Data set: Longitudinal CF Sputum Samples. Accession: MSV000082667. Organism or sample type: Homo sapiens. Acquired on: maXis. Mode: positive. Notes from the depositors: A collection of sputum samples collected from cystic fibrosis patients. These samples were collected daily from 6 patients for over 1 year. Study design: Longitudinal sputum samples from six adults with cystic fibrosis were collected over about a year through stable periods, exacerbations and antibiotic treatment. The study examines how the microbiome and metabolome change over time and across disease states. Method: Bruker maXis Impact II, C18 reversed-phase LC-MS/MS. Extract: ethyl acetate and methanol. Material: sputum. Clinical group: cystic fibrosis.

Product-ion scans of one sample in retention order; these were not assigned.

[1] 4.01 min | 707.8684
86.1004 (165), 167.0812 (142), 185.0939 (94), 231.1710 (261), 270.1792 (80), 280.1641 (120), 298.1752 (200), 314.1505 (124), 359.1194 (107), 415.2531 (999), 416.2567 (241), 430.1561 (150), 500.7427 (160), 549.2733 (100), 562.3226 (266), 583.7815 (345), 584.2788 (244), 592.7827 (268), 593.2896 (165), 626.3257 (111), 626.8280 (83), 636.3364 (85), 640.3235 (559), 640.8233 (282), 641.3248 (107), 649.3278 (217), 649.8321 (150), 707.8668 (625)

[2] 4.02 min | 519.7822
86.1008 (170), 120.0835 (709), 132.1042 (399), 197.1287 (277), 213.0890 (173), 215.1387 (999), 216.1445 (132), 229.1554 (108), 231.1703 (160), 235.1194 (887), 236.1221 (145), 243.1314 (307), 245.1903 (137), 265.1231 (122), 279.1736 (343), 287.1315 (219), 293.1148 (354), 370.1741 (130), 398.1778 (331), 399.2541 (102), 406.1959 (190), 431.2396 (109), 440.2361 (160), 440.7410 (99), 459.2321 (298), 460.2383 (115), 477.2415 (232), 519.7833 (162)

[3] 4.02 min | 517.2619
84.0487 (156), 86.1010 (286), 120.0867 (223), 132.1057 (487), 136.0768 (402), 197.1303 (146), 207.1275 (433), 215.1412 (560), 216.1399 (186), 231.1679 (377), 235.1197 (999), 243.1277 (199), 270.1152 (148), 279.1702 (278), 287.1370 (414), 293.1137 (449), 337.6584 (171), 370.1779 (143), 388.1501 (242), 398.1747 (694), 399.1738 (318), 399.2554 (221), 406.1964 (157), 431.2331 (145), 440.2379 (198), 459.2303 (307), 477.2388 (207), 500.2770 (198)

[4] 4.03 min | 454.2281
86.0984 (172), 102.0567 (135), 113.0736 (158), 114.0590 (285), 120.0827 (435), 132.1057 (630), 159.0892 (98), 167.0447 (118), 184.0732 (175), 185.0602 (124), 202.0826 (344), 227.1694 (99), 229.1200 (159), 229.1536 (288), 230.0767 (999), 230.1594 (112), 231.0804 (185), 233.1654 (156), 249.1248 (246), 272.1577 (173), 277.1201 (107), 315.1632 (325), 326.1291 (139), 326.1593 (114), 343.1625 (728), 344.1655 (153), 383.2656 (118), 417.1670 (113)

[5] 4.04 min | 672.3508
120.0841 (145), 130.0666 (165), 136.0832 (127), 159.0924 (275), 229.1520 (172), 243.1688 (140), 263.1385 (999), 264.1397 (282), 311.1678 (106), 323.1669 (297), 328.1935 (141), 350.1181 (122), 415.2544 (263), 416.2530 (127), 443.2787 (134), 514.2870 (107), 557.2678 (151), 599.8074 (127), 604.8117 (216), 613.8177 (188), 614.3069 (117), 655.4180 (141), 660.7790 (120), 663.3558 (182), 669.7060 (184), 670.2984 (160), 670.3358 (146), 670.4118 (108)

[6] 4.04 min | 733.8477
120.0828 (186), 129.1013 (300), 159.0937 (135), 175.1093 (134), 229.1174 (106), 231.1671 (107), 298.1747 (165), 308.2054 (156), 314.2153 (104), 333.1573 (116), 397.2521 (123), 412.1517 (104), 415.2535 (670), 416.2516 (182), 471.2973 (107), 549.7693 (109), 562.3181 (163), 563.3283 (122), 570.3015 (103), 597.3367 (104), 619.3400 (155), 620.3442 (117), 641.3027 (147), 695.3494 (101), 703.9006 (105), 730.4142 (105), 731.4031 (226), 733.8425 (999)

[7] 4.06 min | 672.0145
120.0838 (86), 129.1035 (54), 130.0667 (65), 159.0923 (60), 170.0607 (62), 212.1387 (72), 215.1368 (92), 226.1230 (63), 229.1591 (65), 252.1332 (65), 263.1385 (999), 264.1407 (254), 265.1505 (57), 315.6824 (60), 323.1726 (267), 324.1709 (53), 328.1994 (79), 434.7279 (101), 443.2471 (49), 448.7234 (55), 533.3017 (122), 579.3044 (74), 585.3077 (133), 630.4071 (53), 648.8711 (54), 665.8932 (64), 669.4900 (86), 669.8293 (48)

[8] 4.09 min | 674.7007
113.0746 (94), 129.1027 (99), 130.0662 (98), 136.0771 (109), 155.0798 (165), 159.0967 (90), 166.0872 (98), 212.1383 (235), 226.1175 (183), 233.1243 (94), 235.1240 (93), 252.1320 (172), 263.1375 (999), 264.1412 (148), 272.1768 (95), 295.1746 (96), 297.1577 (109), 323.1695 (512), 324.1736 (110), 345.1836 (103), 434.2666 (111), 462.2623 (100), 533.3038 (185), 534.3064 (113), 536.2897 (104), 574.8011 (104), 585.3030 (236), 636.3242 (112)

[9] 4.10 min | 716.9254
130.0482 (98), 136.0802 (102), 183.1359 (91), 258.1497 (99), 263.1382 (999), 264.1405 (272), 279.1421 (114), 280.1579 (117), 318.1603 (135), 342.1996 (284), 358.1457 (159), 399.2593 (95), 415.1868 (98), 469.2424 (123), 471.2495 (123), 474.2848 (96), 484.8577 (101), 523.8336 (94), 556.1666 (99), 565.3181 (91), 585.3007 (229), 589.3053 (94), 594.8240 (98), 684.9901 (122), 693.7858 (92), 713.8596 (100), 715.4075 (172), 716.9219 (120)

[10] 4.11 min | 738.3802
86.1032 (119), 120.0843 (235), 129.1044 (173), 169.1332 (119), 172.0728 (126), 185.0900 (190), 201.1238 (119), 227.1750 (221), 229.1104 (184), 229.1509 (403), 276.1381 (137), 279.1671 (117), 300.1909 (181), 314.1495 (355), 328.1866 (173), 332.1575 (234), 333.1594 (162), 342.2048 (163), 399.2258 (169), 413.2318 (238), 441.2597 (165), 463.2550 (999), 464.2568 (370), 484.3041 (119), 520.8061 (124), 574.2939 (121), 578.2856 (142), 657.8506 (114)

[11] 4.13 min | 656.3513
86.0972 (248), 120.0828 (665), 136.0774 (219), 185.0935 (225), 203.1389 (430), 205.1056 (195), 229.1555 (301), 230.0773 (999), 245.1866 (188), 261.1620 (193), 263.1359 (352), 314.2084 (275), 331.1360 (388), 342.2006 (226), 349.1549 (765), 377.1455 (981), 378.1428 (308), 424.2328 (241), 462.2350 (302), 486.2307 (193), 486.9399 (333), 490.2339 (357), 518.2537 (222), 593.3528 (216), 624.8627 (207), 653.3412 (191), 653.3813 (216), 654.3062 (980)

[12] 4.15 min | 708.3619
86.1028 (180), 118.0868 (82), 120.0834 (164), 185.0910 (102), 215.1372 (76), 231.1720 (293), 255.1428 (104), 270.1825 (106), 280.1673 (214), 298.1715 (102), 415.2544 (999), 416.2578 (236), 417.2530 (84), 425.2506 (121), 427.2332 (133), 430.1520 (122), 431.1534 (116), 482.3026 (72), 501.7389 (85), 562.3232 (473), 563.3266 (157), 584.2839 (89), 584.7633 (95), 593.7801 (101), 627.8342 (75), 640.8298 (193), 641.3160 (128), 686.8497 (91)

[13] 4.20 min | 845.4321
229.1146 (71), 347.1631 (201), 415.2501 (499), 522.1787 (72), 562.3408 (86), 613.7623 (75), 686.8464 (98), 715.3602 (90), 733.3900 (82), 775.5717 (95), 777.8857 (205), 786.9364 (108), 787.3897 (112), 791.9373 (78), 807.9972 (77), 811.7120 (107), 833.9366 (100), 834.5273 (73), 841.9127 (72), 842.4887 (89), 842.7949 (82), 842.9431 (167), 843.1248 (676), 843.3765 (696), 843.4534 (127), 843.6232 (619), 843.8768 (999), 845.4335 (859)

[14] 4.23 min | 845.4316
342.0894 (93), 347.1769 (94), 415.2516 (278), 562.3623 (99), 572.2082 (98), 579.6185 (100), 666.2624 (97), 686.7656 (94), 698.8351 (113), 705.3890 (94), 714.3076 (94), 726.9061 (100), 730.6279 (116), 747.1732 (113), 781.4008 (97), 782.6965 (87), 802.0451 (113), 808.0093 (135), 811.4224 (94), 842.4099 (97), 842.4757 (126), 842.6027 (125), 842.8712 (163), 843.1219 (490), 843.3844 (999), 843.6254 (895), 843.8797 (476), 845.4390 (550)

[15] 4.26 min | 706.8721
120.0807 (59), 129.1042 (212), 166.0883 (110), 242.1842 (54), 258.1092 (384), 265.1544 (245), 300.1608 (54), 329.1801 (179), 357.1756 (565), 358.1845 (113), 393.2460 (216), 394.2609 (65), 428.2097 (416), 429.2076 (71), 506.3465 (69), 527.2827 (349), 528.2789 (100), 563.7993 (52), 564.3022 (88), 564.8061 (74), 613.3278 (166), 613.8375 (155), 613.8822 (54), 624.3339 (115), 624.8337 (107), 662.4171 (59), 696.8732 (59), 706.8712 (999)

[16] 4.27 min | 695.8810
129.1034 (101), 166.0870 (107), 183.0726 (62), 240.0991 (217), 242.1869 (98), 244.1308 (65), 258.1075 (683), 259.1100 (118), 265.1539 (346), 266.1667 (78), 329.1819 (124), 330.1756 (56), 357.1761 (999), 358.1685 (64), 393.2497 (382), 394.2489 (57), 428.2118 (550), 429.2166 (139), 472.2309 (66), 506.3294 (112), 527.2804 (417), 528.2779 (83), 529.2659 (66), 563.8041 (205), 564.3057 (119), 600.3362 (69), 613.3483 (73), 614.3011 (62)

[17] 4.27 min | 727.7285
187.1450 (999), 188.1512 (170), 189.1423 (122), 212.1065 (115), 215.1383 (353), 317.1833 (86), 330.1648 (295), 412.2336 (73), 421.1689 (70), 444.2314 (80), 485.2316 (71), 539.7648 (81), 546.2780 (71), 592.8896 (82), 637.3638 (78), 652.7726 (79), 659.3769 (68), 683.3823 (71), 694.3763 (72), 694.7081 (98), 705.3884 (76), 706.0682 (75), 712.7619 (87), 714.2128 (70), 721.7316 (71), 722.0629 (151), 725.8499 (110), 727.7311 (274)

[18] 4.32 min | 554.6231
120.0831 (394), 129.1033 (73), 130.0692 (81), 157.1359 (127), 165.1031 (130), 166.0872 (127), 171.1098 (73), 185.0594 (74), 201.1233 (63), 202.0838 (65), 230.0783 (370), 243.1320 (96), 248.1389 (115), 259.1104 (242), 276.1330 (999), 277.1382 (150), 279.1704 (178), 298.1411 (87), 304.1267 (76), 325.1464 (67), 344.1621 (63), 389.2131 (211), 497.2517 (74), 517.3102 (165), 522.2953 (79), 525.2866 (69), 527.2890 (64), 546.2730 (63)

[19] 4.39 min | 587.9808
86.1010 (204), 120.0807 (221), 129.1067 (229), 159.0881 (202), 169.0971 (390), 186.1266 (196), 201.1239 (291), 214.1168 (679), 215.1488 (265), 227.1140 (227), 230.0790 (297), 233.1645 (213), 263.1386 (419), 264.1420 (189), 277.1146 (248), 298.1401 (335), 312.1139 (185), 329.1457 (999), 330.1457 (254), 394.8369 (170), 397.2090 (822), 437.7271 (169), 438.2263 (171), 517.3110 (452), 518.3076 (187), 522.3001 (200), 529.7791 (235), 587.9870 (161)

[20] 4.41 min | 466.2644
86.1011 (298), 130.0666 (125), 132.1046 (243), 145.0632 (74), 156.0786 (56), 159.0927 (999), 159.1115 (569), 160.1178 (72), 170.0591 (56), 184.0710 (84), 187.0874 (87), 187.1088 (196), 200.1465 (85), 201.1222 (95), 202.0858 (68), 245.1852 (90), 252.1380 (75), 269.1660 (84), 272.1746 (427), 297.1581 (139), 300.1720 (151), 315.1698 (103), 335.1358 (55), 373.1891 (262), 374.2019 (77), 397.1912 (58), 428.2443 (62), 458.2689 (81)

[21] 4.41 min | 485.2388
86.0996 (166), 132.0586 (84), 158.0997 (130), 185.1236 (126), 186.1237 (134), 223.0695 (91), 260.1181 (79), 260.1992 (86), 348.1368 (99), 348.6670 (102), 349.1490 (444), 350.1154 (82), 351.1482 (103), 361.2058 (87), 363.1475 (242), 363.6567 (147), 365.9984 (88), 372.1553 (213), 388.1032 (170), 397.0090 (80), 405.6917 (175), 428.6949 (826), 429.2043 (441), 429.6922 (150), 463.8887 (89), 470.2375 (92), 476.2296 (128), 485.2367 (999)

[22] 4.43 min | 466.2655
98.9897 (65), 120.0852 (99), 132.1024 (293), 133.1057 (70), 159.0938 (999), 159.1130 (354), 160.0975 (87), 187.0881 (126), 187.1113 (173), 202.0757 (65), 211.1373 (71), 245.1900 (70), 270.1449 (65), 272.1751 (232), 273.1708 (68), 287.1713 (83), 301.1696 (74), 312.0382 (78), 312.1658 (66), 315.1683 (179), 340.1617 (68), 340.2385 (72), 357.1933 (125), 360.1567 (72), 369.2214 (70), 370.1568 (70), 373.1868 (389), 449.0896 (66)

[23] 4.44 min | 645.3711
110.0868 (81), 114.0592 (92), 136.0797 (68), 172.1119 (67), 229.1535 (502), 230.1540 (90), 242.1428 (69), 264.1459 (72), 286.2362 (71), 302.1431 (69), 326.1912 (101), 373.2246 (77), 397.1769 (75), 465.7495 (82), 466.2784 (80), 488.9303 (96), 499.2303 (70), 514.0627 (70), 514.2634 (73), 517.3265 (94), 517.8061 (99), 523.7949 (86), 550.2928 (94), 559.2728 (67), 562.8154 (68), 588.8419 (71), 617.4741 (73), 645.3690 (999)

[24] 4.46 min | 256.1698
115.0563 (18), 128.0640 (48), 141.0724 (29), 151.0569 (20), 152.0640 (865), 152.0997 (20), 153.0652 (146), 163.0563 (21), 164.0653 (13), 165.0707 (999), 166.0779 (376), 167.0866 (699), 168.0893 (102), 169.0642 (24), 170.0651 (18)

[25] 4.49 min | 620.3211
120.0865 (181), 144.0827 (181), 159.0906 (169), 182.0778 (176), 187.0876 (166), 192.1209 (172), 207.1104 (999), 235.1047 (662), 277.1204 (184), 279.1734 (236), 302.1423 (207), 334.1703 (316), 340.1398 (174), 357.1804 (164), 361.2013 (181), 449.2133 (246), 451.2244 (191), 453.7204 (196), 482.1464 (166), 490.9815 (166), 503.2769 (289), 523.9749 (164), 540.0078 (193), 548.7545 (196), 564.3166 (230), 565.3109 (179), 568.8122 (172), 617.1021 (229)

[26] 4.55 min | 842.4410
136.0851 (101), 165.1007 (120), 227.1758 (95), 229.1240 (91), 276.1340 (262), 277.1546 (164), 279.1709 (170), 305.1888 (90), 341.1829 (112), 389.2160 (183), 449.2264 (112), 491.4762 (89), 616.3182 (117), 635.3887 (119), 647.3177 (132), 680.3324 (92), 687.8750 (85), 703.3621 (127), 714.9180 (108), 724.8087 (92), 746.3961 (107), 752.6803 (90), 759.8861 (156), 760.4020 (87), 772.9391 (90), 833.9493 (127), 840.0912 (103), 842.4344 (999)

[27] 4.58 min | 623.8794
86.1162 (37), 187.1456 (177), 189.1513 (30), 201.1194 (38), 265.1554 (32), 270.1461 (34), 279.1713 (49), 293.1733 (35), 303.1718 (32), 350.0591 (31), 383.2206 (37), 392.7373 (34), 431.7627 (35), 469.2167 (48), 471.3043 (31), 488.7489 (37), 501.2813 (38), 505.2306 (30), 513.0627 (33), 514.1854 (32), 514.2551 (31), 540.0104 (47), 556.9527 (32), 566.9465 (31), 609.7099 (40), 613.9881 (35), 622.0272 (999), 623.8772 (33)

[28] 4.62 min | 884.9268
178.0923 (82), 215.1476 (85), 251.1239 (95), 258.1199 (89), 363.1517 (373), 448.2227 (179), 547.2688 (88), 608.4745 (94), 627.5432 (118), 651.8336 (88), 661.1662 (93), 661.8347 (122), 696.8276 (82), 700.3466 (111), 764.8797 (90), 790.4233 (97), 796.8914 (89), 797.3749 (105), 832.4031 (129), 832.8996 (209), 833.4101 (158), 850.2858 (97), 852.6523 (97), 876.4191 (94), 881.9535 (123), 882.4362 (173), 882.9053 (86), 884.9247 (999)

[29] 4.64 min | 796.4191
86.1048 (191), 217.0821 (218), 279.1707 (278), 346.1221 (700), 346.1804 (182), 355.2423 (173), 431.2159 (322), 435.2725 (249), 436.2770 (239), 459.2092 (778), 563.3202 (214), 563.3487 (192), 572.2908 (416), 572.3313 (188), 573.3006 (291), 657.3339 (460), 657.8317 (330), 664.3821 (608), 665.3814 (345), 689.3914 (206), 700.3484 (228), 713.8848 (467), 714.4006 (291), 743.1502 (217), 787.9174 (253), 788.4122 (224), 794.4154 (175), 796.4290 (999)

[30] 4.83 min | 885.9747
175.0576 (91), 199.1074 (85), 228.1298 (82), 229.1552 (999), 274.1548 (101), 295.1548 (75), 423.2289 (90), 446.2402 (75), 470.2385 (75), 495.2732 (83), 530.3101 (173), 531.2993 (153), 557.2637 (102), 615.3074 (94), 629.5552 (106), 641.2981 (85), 690.8574 (82), 695.8463 (84), 747.4024 (85), 777.3701 (82), 789.3468 (95), 809.3835 (84), 813.4029 (147), 813.4438 (170), 814.4124 (169), 821.6586 (85), 848.2566 (74), 883.4249 (80)

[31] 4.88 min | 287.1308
91.0604 (13), 131.0874 (17), 142.1231 (18), 144.0805 (27), 148.1199 (15), 150.9273 (14), 163.0545 (34), 165.0710 (521), 165.1095 (46), 166.0792 (999), 166.1294 (17), 167.0818 (100), 168.0573 (15), 168.0844 (18), 183.0791 (14), 191.0266 (19), 196.0545 (13), 199.0296 (14), 201.0471 (228), 202.0493 (54), 203.0463 (89), 203.0798 (19), 239.0258 (13), 264.0569 (23)

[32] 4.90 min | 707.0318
155.0840 (53), 185.1812 (53), 218.0935 (139), 229.1542 (999), 230.1595 (132), 243.1326 (64), 246.0905 (200), 261.1493 (80), 277.0337 (50), 300.1873 (51), 302.1448 (84), 345.1622 (58), 363.1553 (43), 373.1924 (46), 391.1781 (45), 528.2996 (46), 536.3041 (48), 547.7943 (65), 619.4882 (42), 626.9634 (43), 645.6348 (51), 664.3505 (41), 683.3623 (45), 684.3932 (44), 686.3685 (60), 692.3467 (48), 702.9736 (41), 704.3460 (68)

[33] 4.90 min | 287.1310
109.0797 (59), 134.0581 (54), 165.0733 (717), 165.1242 (78), 166.0814 (999), 167.0819 (351), 172.9176 (51), 174.0467 (81), 193.0822 (64), 200.9029 (51), 201.0459 (510), 202.0502 (51), 203.0455 (221), 212.9857 (53), 233.0695 (69)

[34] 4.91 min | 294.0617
99.0024 (13), 110.0757 (10), 123.0016 (37), 124.0099 (49), 124.9986 (14), 127.0544 (11), 128.0643 (96), 129.0708 (126), 130.0739 (15), 133.9656 (12), 134.9595 (17), 155.0584 (13), 158.9776 (999), 159.9806 (152), 160.0053 (12), 160.9743 (858), 161.0172 (10), 161.9773 (80), 162.9706 (63), 163.0266 (14), 196.9906 (14), 203.0880 (10), 205.1036 (45), 225.0479 (17), 226.0557 (14), 240.0670 (19)

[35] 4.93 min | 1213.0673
96.9254 (41), 155.0625 (49), 160.9721 (38), 167.0284 (42), 204.0877 (46), 275.0383 (999), 276.0441 (126), 277.0364 (685), 278.0479 (43), 279.0258 (40), 292.0659 (149), 294.0535 (57), 296.0757 (40), 736.6542 (39), 838.6127 (40), 844.4072 (43), 849.7837 (40), 865.5889 (42), 922.0162 (195), 923.0338 (81), 944.5093 (43), 978.4898 (44), 1053.3688 (50), 1089.5586 (51), 1163.1782 (41), 1173.7932 (40), 1179.8694 (58), 1185.4252 (46)

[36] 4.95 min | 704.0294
86.0972 (94), 120.0799 (105), 171.0939 (89), 174.0943 (114), 175.0859 (81), 202.0865 (325), 229.1552 (999), 259.1143 (81), 277.1217 (81), 305.1289 (93), 332.1503 (93), 349.1449 (316), 448.2181 (87), 467.9285 (87), 475.0358 (94), 478.7536 (95), 517.3160 (95), 540.1265 (88), 584.9790 (89), 597.3199 (83), 612.2892 (104), 631.3018 (82), 637.3372 (81), 649.6652 (93), 660.3608 (149), 691.3697 (97), 695.3434 (89), 701.3208 (123)

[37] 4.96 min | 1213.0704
129.0749 (63), 162.0847 (28), 275.0383 (999), 276.0414 (103), 277.0352 (479), 278.0380 (77), 279.0442 (43), 280.0337 (25), 292.0673 (86), 294.0573 (30), 296.0763 (26), 605.5465 (31), 691.0463 (27), 714.2253 (28), 898.7634 (31), 922.0220 (257), 923.0078 (27), 929.5492 (28), 995.9885 (28), 1012.5928 (29), 1040.8909 (27), 1065.7222 (27), 1136.9956 (34), 1167.8267 (48), 1170.4180 (33), 1209.9021 (27), 1210.1562 (27), 1210.5446 (40)

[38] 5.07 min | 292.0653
123.0019 (66), 124.0099 (21), 124.9997 (14), 128.0640 (72), 129.0718 (127), 130.0754 (12), 158.9778 (999), 159.9812 (79), 160.9748 (538), 161.9782 (16), 162.0249 (18), 205.1009 (29), 225.0462 (14), 240.0698 (15)

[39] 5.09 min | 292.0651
91.0575 (12), 123.0022 (64), 124.0091 (18), 124.9988 (14), 128.0643 (74), 129.0719 (129), 130.0751 (15), 158.9778 (999), 159.9814 (86), 160.9747 (528), 161.9786 (16), 162.0248 (13), 204.0928 (10), 205.1012 (26), 225.0456 (12), 240.0700 (18)

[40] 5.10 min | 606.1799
86.0999 (74), 91.0550 (79), 120.0883 (95), 129.0744 (219), 130.0796 (74), 136.0746 (107), 148.0714 (83), 158.9797 (238), 160.9694 (96), 171.1103 (72), 216.1008 (98), 229.1404 (73), 275.0369 (999), 275.1701 (70), 276.0443 (122), 277.0360 (486), 278.0415 (146), 279.0342 (83), 285.1599 (111), 300.1468 (72), 308.9189 (78), 335.6590 (100), 342.1784 (78), 377.0142 (70), 388.9988 (70), 401.7942 (70), 463.0340 (74), 553.0563 (68)

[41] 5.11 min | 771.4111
215.1419 (51), 235.1025 (57), 252.8381 (58), 272.1726 (55), 293.1089 (61), 319.2016 (62), 323.1489 (47), 355.9078 (50), 464.1769 (49), 502.2433 (50), 505.3103 (69), 596.4949 (65), 608.8794 (59), 623.8831 (51), 625.7989 (53), 629.7109 (47), 632.5701 (48), 661.6951 (55), 673.9343 (60), 682.5848 (61), 696.0393 (47), 708.3967 (47), 710.3970 (60), 729.0289 (50), 761.4156 (68), 769.6066 (119), 769.8525 (57), 771.4093 (999)

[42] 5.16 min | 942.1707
157.0456 (568), 334.1408 (712), 377.9844 (621), 450.2318 (727), 504.6911 (681), 592.3229 (553), 679.8532 (606), 680.0813 (545), 696.8620 (621), 711.6782 (606), 716.7967 (772), 726.8854 (772), 741.7148 (689), 748.4952 (568), 777.3123 (613), 791.7531 (772), 806.9291 (568), 813.5090 (545), 823.8094 (704), 827.6886 (704), 867.5251 (734), 868.0975 (984), 904.7829 (613), 912.4465 (613), 927.4251 (764), 928.4634 (575), 933.7840 (999), 942.1697 (916)

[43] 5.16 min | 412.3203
98.0986 (32), 145.1053 (34), 159.1143 (27), 168.1738 (28), 172.0052 (29), 172.9550 (44), 184.9267 (52), 195.0644 (32), 199.1812 (42), 219.2126 (33), 233.9902 (30), 251.9900 (27), 256.9727 (33), 264.9864 (27), 349.8367 (35), 377.0971 (27), 396.2926 (34), 397.2939 (110), 410.4625 (37), 412.3188 (999)

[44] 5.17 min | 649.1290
129.1031 (37), 149.0166 (36), 158.9762 (57), 160.9747 (230), 201.1272 (37), 209.1099 (45), 234.1313 (45), 257.1239 (41), 275.0386 (999), 276.0376 (89), 277.0339 (672), 278.0347 (72), 279.0359 (62), 297.1431 (46), 306.0981 (81), 308.0770 (69), 343.0013 (39), 349.1137 (48), 394.0308 (53), 422.9501 (42), 446.1809 (44), 486.3021 (40), 488.2618 (36), 502.9533 (41), 503.7161 (48), 570.6414 (51), 611.0135 (43), 622.8643 (59)

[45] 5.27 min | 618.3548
129.1052 (512), 136.0787 (999), 137.0735 (344), 140.0458 (279), 147.0784 (313), 159.0912 (956), 164.9195 (304), 196.0952 (326), 239.1187 (307), 332.1974 (310), 341.1422 (295), 406.1617 (344), 417.1034 (341), 438.5250 (307), 452.9778 (335), 479.2460 (360), 492.2303 (301), 506.7167 (310), 519.2185 (388), 519.7587 (388), 527.9288 (357), 538.7711 (394), 540.0107 (350), 554.2383 (326), 555.5280 (304), 577.8155 (320), 602.0143 (289), 605.6343 (304)

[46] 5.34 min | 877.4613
86.0998 (182), 201.1235 (446), 216.0942 (493), 295.1666 (593), 382.1947 (373), 384.1903 (318), 413.2653 (147), 483.2975 (147), 495.2715 (476), 515.2328 (165), 579.8209 (184), 580.7881 (216), 630.3260 (220), 630.8263 (288), 631.3331 (173), 665.3978 (261), 678.2928 (198), 686.8616 (247), 721.8801 (541), 730.3819 (261), 730.8863 (197), 777.3433 (161), 777.9155 (999), 778.4154 (784), 778.9157 (164), 793.4392 (202), 794.4379 (235), 848.4151 (179)

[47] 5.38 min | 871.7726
175.0911 (100), 201.1239 (64), 227.1795 (68), 344.2253 (62), 345.1990 (102), 373.1901 (128), 399.1876 (62), 428.2373 (75), 467.2354 (60), 504.2341 (77), 504.7765 (63), 542.2625 (72), 606.2574 (64), 611.5499 (69), 683.5809 (62), 707.1135 (70), 754.8290 (62), 775.4097 (112), 794.4180 (76), 804.7542 (73), 813.7618 (65), 837.3425 (100), 855.4509 (75), 866.0974 (66), 866.7875 (63), 868.6315 (76), 869.4370 (121), 871.7689 (999)

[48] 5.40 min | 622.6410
120.0815 (431), 128.0759 (422), 136.0791 (525), 143.0815 (779), 188.1018 (999), 216.0918 (642), 217.0990 (525), 300.1278 (508), 386.1660 (409), 430.8343 (495), 453.8560 (431), 494.2364 (555), 515.0148 (400), 526.6193 (568), 526.9409 (478), 539.2224 (396), 549.9293 (766), 550.2848 (840), 550.9579 (534), 580.5662 (491), 584.0063 (456), 600.9725 (706), 615.9619 (986), 616.3013 (456), 616.6297 (801), 617.6696 (538), 620.3964 (426), 621.0952 (465)

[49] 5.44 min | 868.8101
159.0912 (180), 203.0887 (259), 260.0988 (402), 273.1884 (193), 345.1975 (249), 346.1915 (236), 373.1893 (999), 482.3750 (191), 485.2717 (245), 504.2516 (615), 605.5436 (504), 657.7433 (222), 660.8675 (323), 693.9111 (178), 717.4092 (184), 717.9023 (193), 737.9081 (201), 765.6526 (207), 769.1131 (211), 798.7441 (261), 801.7930 (178), 804.0852 (406), 840.7178 (255), 855.9337 (218), 856.4156 (215), 865.1785 (189), 866.7540 (230), 868.8103 (315)

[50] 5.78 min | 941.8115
86.0988 (243), 136.0761 (467), 148.0506 (186), 187.1017 (233), 253.1174 (999), 358.1343 (257), 363.1707 (189), 453.2302 (198), 462.2282 (184), 474.2352 (217), 579.2564 (191), 584.2350 (184), 607.2978 (443), 620.3107 (217), 704.6983 (205), 754.2451 (198), 757.3552 (273), 778.4775 (212), 810.8636 (219), 811.3832 (210), 838.3828 (266), 877.5463 (217), 887.9109 (217), 903.3337 (207), 906.7700 (198), 912.4595 (368), 923.4087 (356), 941.8134 (186)

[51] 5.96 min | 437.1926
103.0591 (31), 119.0501 (18), 119.0870 (30), 120.0811 (38), 132.0857 (23), 158.9790 (105), 193.9627 (29), 198.0549 (37), 198.9955 (21), 212.9466 (36), 223.0904 (28), 232.0635 (26), 234.9399 (23), 240.0652 (30), 249.0537 (29), 266.2853 (32), 275.0323 (37), 285.9066 (27), 310.1483 (20), 315.9954 (24), 319.9084 (24), 323.1621 (17), 333.1890 (19), 347.1545 (41), 376.8264 (24), 420.2828 (25), 437.1928 (999)
